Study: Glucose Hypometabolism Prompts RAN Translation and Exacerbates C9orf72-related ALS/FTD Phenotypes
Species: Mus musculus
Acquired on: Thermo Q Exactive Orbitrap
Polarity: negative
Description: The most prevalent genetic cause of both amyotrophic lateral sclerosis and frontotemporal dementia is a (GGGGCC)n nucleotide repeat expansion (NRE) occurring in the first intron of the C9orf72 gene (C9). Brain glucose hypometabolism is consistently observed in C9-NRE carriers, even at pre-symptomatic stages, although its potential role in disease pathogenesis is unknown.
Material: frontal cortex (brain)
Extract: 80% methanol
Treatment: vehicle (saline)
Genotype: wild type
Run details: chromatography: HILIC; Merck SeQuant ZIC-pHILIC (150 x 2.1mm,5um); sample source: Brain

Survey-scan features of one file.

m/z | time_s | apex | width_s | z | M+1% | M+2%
88.004 | 955 | 5.3e5 | 145 | - | - | -
89.024 | 956 | 4.8e6 | 8 | - | - | -
129.019 | 959 | 2.3e6 | 17 | 1 | 5 | 1
173.009 | 959 | 1.4e6 | 16 | 1 | 7 | 1
237.007 | 959 | 3.7e5 | 15 | 1 | 9 | 5
89.024 | 972 | 4.6e6 | 18 | - | - | -
172.958 | 987 | 1.5e6 | 51 | - | - | -
96.969 | 987 | 5.2e5 | 16 | - | - | -
89.024 | 994 | 4.0e6 | 5 | - | - | -
232.979 | 1000 | 4.4e5 | 104 | - | - | -
89.024 | 1002 | 4.5e6 | 7 | - | - | -
89.024 | 1003 | 5.0e6 | 16 | - | - | -
141.017 | 1003 | 4.1e6 | 120 | 1 | 5 | -
124.040 | 1003 | 3.9e5 | 134 | - | - | -
96.969 | 1007 | 4.8e5 | 14 | - | - | -
89.024 | 1011 | 4.4e6 | 4 | - | - | -
179.014 | 1013 | 7.7e5 | 138 | - | - | -
96.970 | 1017 | 5.0e5 | 28 | - | - | -
89.024 | 1021 | 4.8e6 | 18 | - | - | -
320.062 | 1029 | 1.1e6 | 14 | 1 | 12 | 2
89.024 | 1036 | 4.5e6 | 8 | - | - | -
194.906 | 1036 | 7.7e5 | 81 | - | - | -
89.024 | 1038 | 4.7e6 | 7 | - | - | -
89.024 | 1044 | 4.4e6 | 10 | - | - | -
99.006 | 1049 | 5.5e5 | 144 | - | - | -
221.024 | 1051 | 1.0e6 | 163 | - | - | -
179.014 | 1051 | 9.4e5 | 38 | - | - | -
